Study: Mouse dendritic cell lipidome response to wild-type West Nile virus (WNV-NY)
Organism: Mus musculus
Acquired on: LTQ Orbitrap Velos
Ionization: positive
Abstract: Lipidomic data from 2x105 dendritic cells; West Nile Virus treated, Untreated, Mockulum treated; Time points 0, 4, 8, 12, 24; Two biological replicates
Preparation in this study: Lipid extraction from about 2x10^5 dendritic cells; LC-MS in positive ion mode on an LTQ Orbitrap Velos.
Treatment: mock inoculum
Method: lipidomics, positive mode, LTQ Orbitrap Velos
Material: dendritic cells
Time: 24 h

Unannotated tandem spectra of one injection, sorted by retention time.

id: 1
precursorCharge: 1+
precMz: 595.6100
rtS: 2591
mz: [284.287,285.223,286.246,293.299,294.358,295.338,309.315,310.268,311.310,312.307,353.194,354.219,488.163,502.161,523.519,535.509,537.451,539.234,540.356,577.450,578.455]
intensity: [37,59,22,3,2,4,3,59,100,85,22,4,3,4,2,2,3,35,9,15,7]

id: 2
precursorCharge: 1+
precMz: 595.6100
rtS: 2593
mz: [284.295,285.272,286.253,294.366,295.293,310.337,311.326,312.308,353.149,354.178,502.220,523.499,539.278,540.366,551.527,577.525,578.438]
intensity: [25,49,17,5,2,53,100,69,16,4,4,5,29,7,3,12,8]

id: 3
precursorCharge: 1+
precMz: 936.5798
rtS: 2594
mz: [368.249,534.133,627.398,628.968,630.241,653.364,654.461,655.473,670.964,676.614,722.293,851.776,879.122,900.756,918.603]
intensity: [2,3,33,2,4,100,5,7,2,6,4,4,4,2,2]

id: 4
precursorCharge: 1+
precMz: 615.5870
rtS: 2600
mz: [329.408,335.262,385.370,420.414,480.905,487.733,491.502,517.485,538.455,557.599,559.340,560.380,569.631,570.463,580.112,593.512,597.388,598.448,599.402,605.176,606.444,607.168]
intensity: [17,17,12,11,17,19,15,11,13,21,83,33,14,27,36,13,83,100,15,31,35,84]

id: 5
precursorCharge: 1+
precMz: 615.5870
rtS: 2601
mz: [177.098,329.200,331.062,334.214,358.268,359.101,465.424,531.325,541.192,555.609,557.567,559.200,560.242,569.246,570.188,580.611,585.123,597.383,598.435,599.201,606.878,607.585]
intensity: [6,6,8,7,12,10,7,6,11,7,13,100,15,6,13,8,8,41,49,16,25,27]

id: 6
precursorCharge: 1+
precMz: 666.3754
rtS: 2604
mz: [215.146,223.055,271.209,279.117,335.181,433.159,453.127,509.191,565.254,621.317]
intensity: [2,3,7,9,11,6,6,39,16,100]

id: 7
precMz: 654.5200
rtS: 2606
mz: [311.265,443.335,598.269,599.276,636.847,637.466]
intensity: [40,2,11,4,8,100]

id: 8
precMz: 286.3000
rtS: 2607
mz: [285.238,285.302,286.256,286.305]
intensity: [1,100,17,53]

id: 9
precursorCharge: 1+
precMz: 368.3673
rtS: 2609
mz: [81.080,117.130,137.091,186.067,200.128,201.165,226.179,254.176,268.278,270.241,297.254,308.317,313.329,321.775,324.350,326.275,327.170,332.373,340.379,348.296,350.334,351.302]
intensity: [4,4,5,5,4,3,3,4,5,4,33,7,7,6,100,8,19,13,4,4,81,42]

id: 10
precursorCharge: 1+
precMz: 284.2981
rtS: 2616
mz: [69.935,88.074,116.081,121.161,127.989,130.150,135.115,149.066,155.203,172.198,181.224,186.233,213.085,214.049,227.942,248.122,249.191,254.296,266.329,267.313,268.092,284.302]
intensity: [1,6,5,5,2,4,2,2,2,4,2,2,2,3,1,4,13,2,8,22,5,100]

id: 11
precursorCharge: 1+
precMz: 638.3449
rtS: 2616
mz: [337.024,393.091,394.091,525.185,526.188,581.248,582.252]
intensity: [4,9,5,10,27,13,100]

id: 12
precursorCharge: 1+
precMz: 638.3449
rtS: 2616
mz: [526.225,581.260,582.280,583.248,621.325]
intensity: [5,15,100,4,52]

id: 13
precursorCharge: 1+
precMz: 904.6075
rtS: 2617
mz: [221.188,309.296,371.266,397.117,415.296,472.276,490.706,529.518,579.860,603.602,604.535,605.760,621.418,623.330,624.494,635.446,639.561,692.276,710.939,784.856,844.596,887.733]
intensity: [5,8,3,4,4,4,4,4,5,4,18,19,4,7,10,5,4,3,5,4,5,100]

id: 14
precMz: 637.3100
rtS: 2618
mz: [147.118,337.027,393.091,469.122,525.185,581.249,637.310]
intensity: [3,10,23,5,42,100,13]

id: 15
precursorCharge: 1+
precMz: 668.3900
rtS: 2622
mz: [195.038,272.212,279.117,280.121,311.297,335.181,336.184,337.187,353.191,354.196,434.163,454.130,455.133,509.192,510.195,511.197,566.258,567.260,612.300,622.321,623.324]
intensity: [3,3,4,4,3,2,5,3,3,2,2,3,3,2,14,24,5,12,4,12,100]

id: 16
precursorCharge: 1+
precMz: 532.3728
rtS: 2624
mz: [95.009,127.024,191.146,213.127,303.080,319.109,358.874,375.176,415.331,431.239,487.302,495.157]
intensity: [2,2,4,11,2,3,3,96,3,100,38,2]

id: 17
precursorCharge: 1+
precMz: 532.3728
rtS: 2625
mz: [431.314,486.037,487.282,488.184,497.420,513.695,514.584,515.456]
intensity: [28,3,100,2,3,3,5,4]

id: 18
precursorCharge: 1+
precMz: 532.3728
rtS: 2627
mz: [431.205,487.286,488.493,514.581,515.460]
intensity: [31,100,2,3,3]

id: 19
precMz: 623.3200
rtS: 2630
mz: [271.164,272.265,279.135,321.012,336.283,337.197,351.261,352.156,361.074,377.159,378.128,417.152,433.194,434.167,435.156,454.128,509.241,510.358,511.212,566.308,567.267,623.312]
intensity: [5,6,6,6,7,5,5,6,8,9,11,45,62,93,23,9,6,26,26,35,68,100]

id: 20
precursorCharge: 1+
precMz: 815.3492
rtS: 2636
mz: [116.969,184.075,195.038,311.298,312.301]
intensity: [32,6,100,10,2]

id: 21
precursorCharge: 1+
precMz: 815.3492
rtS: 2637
mz: [194.936,311.288,443.364,558.481,559.378,560.519,573.646,596.399,630.444,643.369,755.081,757.537,773.872,797.630,798.405]
intensity: [100,11,2,2,3,2,2,3,2,3,5,2,3,4,3]

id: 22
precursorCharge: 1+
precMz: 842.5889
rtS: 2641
mz: [384.759,411.445,532.493,537.658,564.239,571.630,573.557,585.605,587.604,591.556,599.530,722.494,739.654,749.587,757.601,782.744,786.606,797.600,813.535,823.677,824.981,825.698]
intensity: [30,31,46,45,36,50,45,28,86,35,100,30,33,37,62,30,42,28,33,52,83,30]

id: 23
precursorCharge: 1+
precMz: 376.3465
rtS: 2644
mz: [91.055,117.011,147.022,151.017,159.082,163.018,175.016,223.054,239.049,245.000,263.045,319.111,320.117,321.032]
intensity: [16,9,10,7,6,9,8,6,11,30,6,7,31,100]

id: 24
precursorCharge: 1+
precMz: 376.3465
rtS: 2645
mz: [107.097,123.117,151.141,163.110,203.108,209.131,245.060,249.819,275.223,299.304,303.172,319.154,320.158,321.052,331.298,341.275,348.359,358.339,359.305]
intensity: [2,4,3,3,2,3,3,4,3,3,2,9,51,100,4,6,2,25,39]

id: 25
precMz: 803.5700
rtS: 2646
mz: [182.185,203.169,204.149,219.116,220.077,221.162,413.374,527.923,546.492,562.459,572.562,574.780,575.590,655.261,674.463,688.581,729.464,730.336,745.520,772.379,785.761,786.591]
intensity: [5,6,5,100,79,20,5,3,3,2,3,3,4,3,4,3,3,16,4,3,24,51]

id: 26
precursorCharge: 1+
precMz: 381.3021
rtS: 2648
mz: [116.080,209.245,227.241,249.271,269.269,273.297,291.358,307.292,309.370,317.383,320.088,321.295,322.375,323.387,324.252,325.371,334.683,338.367,345.424,353.180,363.361,364.385]
intensity: [3,3,3,3,4,3,5,3,37,4,5,12,7,3,5,11,3,4,20,3,100,13]

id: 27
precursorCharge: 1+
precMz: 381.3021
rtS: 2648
mz: [97.129,123.094,193.247,269.219,282.230,283.344,291.300,307.240,309.271,311.816,321.181,324.335,325.250,327.375,337.251,345.378,349.252,353.228,362.388,363.317,364.325,381.303]
intensity: [4,4,5,4,5,13,11,5,35,6,8,7,11,14,5,19,7,6,8,100,12,55]

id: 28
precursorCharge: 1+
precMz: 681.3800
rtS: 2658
mz: [194.971,310.077,311.171,323.267,354.293,397.281,417.270,456.466,475.224,512.865,592.004,607.452,621.377,622.368,623.605,627.022,636.315,641.708,654.638,663.582,667.562,673.094]
intensity: [12,22,19,22,6,22,7,7,14,13,5,14,27,100,6,6,11,8,6,18,5,5]

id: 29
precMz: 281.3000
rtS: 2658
mz: [114.927,134.099,149.153,153.086,168.096,170.210,184.204,247.208,263.300,264.303,265.232]
intensity: [3,2,3,4,4,5,3,45,13,100,77]

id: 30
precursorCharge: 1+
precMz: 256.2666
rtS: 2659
mz: [86.020,98.105,102.110,126.073,130.169,144.100,145.038,151.135,177.138,179.955,186.015,195.189,196.143,198.230,200.210,201.162,211.154,220.212,227.141,228.232,238.227,239.174]
intensity: [11,13,10,17,14,27,8,9,11,25,9,15,37,9,11,17,19,23,9,20,100,33]

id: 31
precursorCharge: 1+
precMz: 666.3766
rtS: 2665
mz: [215.145,223.054,271.209,279.118,335.181,433.159,453.128,509.190,565.254,621.317]
intensity: [3,3,6,9,11,5,6,40,16,100]

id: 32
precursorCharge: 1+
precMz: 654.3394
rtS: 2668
mz: [133.088,190.088,222.901,311.298,330.103,409.065,418.166,419.176,541.160,542.166,581.251,597.233,598.230]
intensity: [7,7,2,100,2,5,3,2,4,13,3,4,35]

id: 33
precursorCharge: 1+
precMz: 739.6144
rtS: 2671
mz: [92.112,117.091,152.903,213.127,214.130,280.245,338.321,338.905,420.395,444.962,532.285,533.286,548.261,549.286,596.833,683.352]
intensity: [13,16,15,31,21,15,18,17,16,16,32,100,21,33,18,34]

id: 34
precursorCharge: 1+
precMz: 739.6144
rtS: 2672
mz: [407.436,412.453,473.191,496.586,522.409,523.400,532.358,533.368,534.288,542.952,548.491,549.369,550.327,600.980,671.440,682.191,683.416,684.425,703.314,721.553,722.572,731.171]
intensity: [6,7,10,5,11,8,29,46,5,6,17,34,13,6,11,19,100,18,6,16,13,9]

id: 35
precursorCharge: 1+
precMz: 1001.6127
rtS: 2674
mz: [289.740,315.327,344.400,444.875,489.897,493.134,533.035,575.403,590.553,617.068,643.616,659.467,776.142,878.943,888.416,916.742,917.981,923.499,943.902,945.656,983.357,988.815]
intensity: [32,47,20,23,26,30,34,27,21,20,31,25,21,39,20,37,21,22,31,53,100,85]

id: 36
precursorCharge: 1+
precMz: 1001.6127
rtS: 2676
mz: [300.844,387.204,416.295,468.439,643.372,649.044,655.249,705.608,723.472,745.811,762.776,779.599,783.806,793.562,810.816,834.832,838.686,916.660,917.350,929.545,961.101,983.542]
intensity: [53,15,44,16,100,31,37,21,29,21,45,32,23,16,26,31,18,24,29,22,20,36]

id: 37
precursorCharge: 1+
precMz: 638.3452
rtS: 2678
mz: [100.016,129.081,148.139,173.005,264.054,337.026,338.026,343.878,359.891,393.090,394.090,470.124,488.780,525.183,526.189,534.037,581.247,582.252]
intensity: [2,2,2,2,3,5,3,2,2,8,6,2,3,9,29,2,15,100]

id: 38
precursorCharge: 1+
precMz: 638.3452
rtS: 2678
mz: [526.269,581.290,582.306,583.432,621.345,622.489]
intensity: [6,15,100,2,96,2]

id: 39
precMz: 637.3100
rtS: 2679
mz: [393.091,525.186,581.250,637.313]
intensity: [6,18,100,39]

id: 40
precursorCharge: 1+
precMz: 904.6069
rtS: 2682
mz: [510.846,601.665,602.671,603.505,604.822,605.726,607.563,621.460,622.677,624.572,711.534,722.539,771.653,819.446,830.309,846.619,848.392,866.416,870.512,886.661,887.847,896.205]
intensity: [14,18,41,52,64,100,13,30,25,47,12,15,21,29,12,40,45,17,12,37,68,13]

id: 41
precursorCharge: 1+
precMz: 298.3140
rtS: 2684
mz: [81.091,133.068,144.123,158.198,165.191,180.231,184.152,205.258,209.104,212.196,214.216,224.164,227.110,240.235,241.277,252.090,254.251,262.263,263.255,279.235,280.297,281.223]
intensity: [10,10,7,13,10,11,9,6,7,7,6,9,9,9,12,14,19,41,33,7,100,95]

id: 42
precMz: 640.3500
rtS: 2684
mz: [131.072,141.181,142.864,227.179,288.234,311.297,331.137,368.811,387.200,388.199,433.158,434.164,527.189,528.197,583.252,584.258]
intensity: [8,6,6,7,6,29,9,7,12,13,17,23,7,8,20,100]

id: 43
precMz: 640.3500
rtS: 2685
mz: [283.309,311.238,339.212,367.213,387.181,388.306,433.172,434.212,527.249,528.206,580.495,583.238,584.319,585.271,598.803,605.230,622.539,623.401,624.171]
intensity: [3,7,6,2,3,5,14,12,4,7,4,13,77,5,3,5,17,100,3]

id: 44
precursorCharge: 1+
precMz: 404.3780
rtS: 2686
mz: [123.133,140.168,142.164,172.109,198.188,215.188,217.259,250.169,281.188,285.269,310.372,320.152,330.342,344.262,346.402,348.391,357.310,361.271,362.120,386.413,387.248,388.340]
intensity: [8,9,9,7,6,10,6,5,5,6,10,11,37,13,8,9,10,6,6,55,100,10]

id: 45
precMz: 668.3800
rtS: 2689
mz: [279.117,280.121,335.180,336.184,337.187,510.195,511.197,566.258,567.260,622.321,623.324]
intensity: [2,2,3,4,2,9,16,6,15,11,100]

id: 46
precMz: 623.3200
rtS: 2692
mz: [241.124,271.170,272.249,273.190,280.100,335.178,336.147,337.175,352.223,377.096,378.180,417.173,433.155,434.164,435.139,454.205,509.225,510.222,511.213,566.305,567.286,623.322]
intensity: [6,6,11,6,7,6,12,10,9,9,10,43,60,88,27,10,7,34,39,47,100,93]

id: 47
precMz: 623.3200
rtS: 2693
mz: [271.186,272.206,273.280,280.099,335.195,336.169,337.182,352.182,361.100,377.126,378.204,417.167,433.173,434.186,435.188,454.139,509.267,510.247,511.215,566.310,567.310,623.320]
intensity: [6,9,5,7,7,11,10,7,6,10,11,38,62,100,24,12,8,30,37,44,94,97]

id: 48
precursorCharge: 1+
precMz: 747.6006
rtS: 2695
mz: [406.334,407.338,408.367,463.383,481.381,482.405,506.173,562.290,629.599]
intensity: [16,100,14,18,47,7,11,8,21]

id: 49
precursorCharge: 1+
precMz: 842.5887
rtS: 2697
mz: [413.327,414.361,523.754,559.582,563.659,571.682,573.637,585.544,586.820,587.696,588.683,599.691,600.897,613.594,614.688,644.569,656.949,782.791,807.306,824.112,824.945,825.895]
intensity: [19,17,47,34,26,57,28,100,27,53,16,52,19,18,30,16,16,16,16,32,57,45]

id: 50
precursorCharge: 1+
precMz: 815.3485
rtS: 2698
mz: [116.969,184.075,195.038,311.291]
intensity: [30,10,100,3]

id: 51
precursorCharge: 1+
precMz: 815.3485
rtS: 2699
mz: [184.108,194.978,457.409,558.570,559.599,560.615,572.619,573.589,657.122,658.495,755.555,756.495,780.589,796.757,797.631]
intensity: [2,100,14,2,9,4,2,6,2,2,31,3,3,2,9]

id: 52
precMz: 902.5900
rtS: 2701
mz: [311.343,519.397,568.193,601.682,602.678,603.589,605.807,622.597,681.280,683.637,707.580,723.289,788.448,792.430,822.853,842.600,846.615,885.084,886.042]
intensity: [3,2,3,7,3,100,9,2,2,4,2,4,3,7,2,9,2,9,17]

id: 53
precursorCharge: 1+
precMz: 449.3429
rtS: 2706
mz: [151.049,179.119,180.924,182.077,183.066,221.064,223.232,239.030,245.153,323.401,361.209,393.188,399.289,403.448,404.426,413.300,420.704,422.439,430.420,431.374,432.333,433.168]
intensity: [6,7,10,6,6,5,5,5,5,6,5,17,6,7,6,6,9,6,6,100,27,11]

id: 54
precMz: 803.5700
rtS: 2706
mz: [117.093,144.930,189.200,219.176,220.180,222.243,263.736,279.775,281.285,302.717,413.274,426.067,430.381,504.657,532.646,665.408,753.208,780.934,800.238]
intensity: [6,5,5,100,23,5,5,5,6,5,13,5,5,6,5,6,5,5,5]

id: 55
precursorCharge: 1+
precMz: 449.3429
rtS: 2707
mz: [151.173,168.068,181.035,182.040,183.074,238.178,278.087,281.269,291.251,293.249,309.192,341.356,387.468,389.428,393.166,403.348,405.318,413.381,417.400,420.060,431.341,432.478]
intensity: [5,7,13,8,11,6,5,5,4,5,5,5,9,5,17,6,4,11,8,10,100,25]

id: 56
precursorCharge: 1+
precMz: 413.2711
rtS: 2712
mz: [171.090,189.044,301.125,302.064,313.174,353.339,395.405,396.457,405.117]
intensity: [3,3,100,3,2,3,14,2,3]

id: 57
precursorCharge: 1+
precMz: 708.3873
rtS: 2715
mz: [621.293,622.061,663.477,667.328,691.411]
intensity: [100,2,54,18,6]

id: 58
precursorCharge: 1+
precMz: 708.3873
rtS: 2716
mz: [607.424,621.257,622.179,663.436,667.318,690.151,691.535]
intensity: [6,100,2,85,27,4,6]

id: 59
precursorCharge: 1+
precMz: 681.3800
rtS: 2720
mz: [194.118,323.281,324.310,397.302,415.384,433.462,450.357,566.308,596.195,607.422,617.624,620.702,621.474,622.393,623.347,628.138,635.667,649.450,663.436,664.575,669.485,673.085]
intensity: [3,68,3,35,6,3,5,3,4,3,4,5,25,100,9,3,3,5,16,4,3,3]

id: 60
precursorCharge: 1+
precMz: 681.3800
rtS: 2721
mz: [219.196,322.169,323.244,341.295,379.274,397.342,399.850,424.105,474.112,491.271,575.179,607.436,609.577,617.450,621.539,622.407,623.285,631.728,646.357,663.551,664.494,672.394]
intensity: [3,3,80,5,3,40,3,3,3,4,4,9,7,3,8,100,12,4,5,22,5,3]

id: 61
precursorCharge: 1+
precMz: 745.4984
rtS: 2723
mz: [163.148,191.081,219.185,269.238,325.247,410.263,452.234,466.237,508.381,532.104,586.085,588.322,642.426,644.328,700.370,701.154,727.538,728.514]
intensity: [3,55,5,3,6,27,4,3,10,33,2,26,4,100,98,3,5,4]

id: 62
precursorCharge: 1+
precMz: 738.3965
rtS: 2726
mz: [532.375,548.279,549.287,621.398,626.504,651.531,678.358,682.420,719.659,720.758,721.638]
intensity: [12,100,4,2,4,3,3,31,3,8,3]

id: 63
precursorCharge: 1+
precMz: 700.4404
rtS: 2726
mz: [105.002,181.822,264.098,310.759,342.315,408.998,433.250,434.250,437.360,441.370,482.269,517.383,549.210,566.973,625.451,700.439]
intensity: [7,5,14,5,6,5,14,9,5,5,32,5,5,5,5,100]
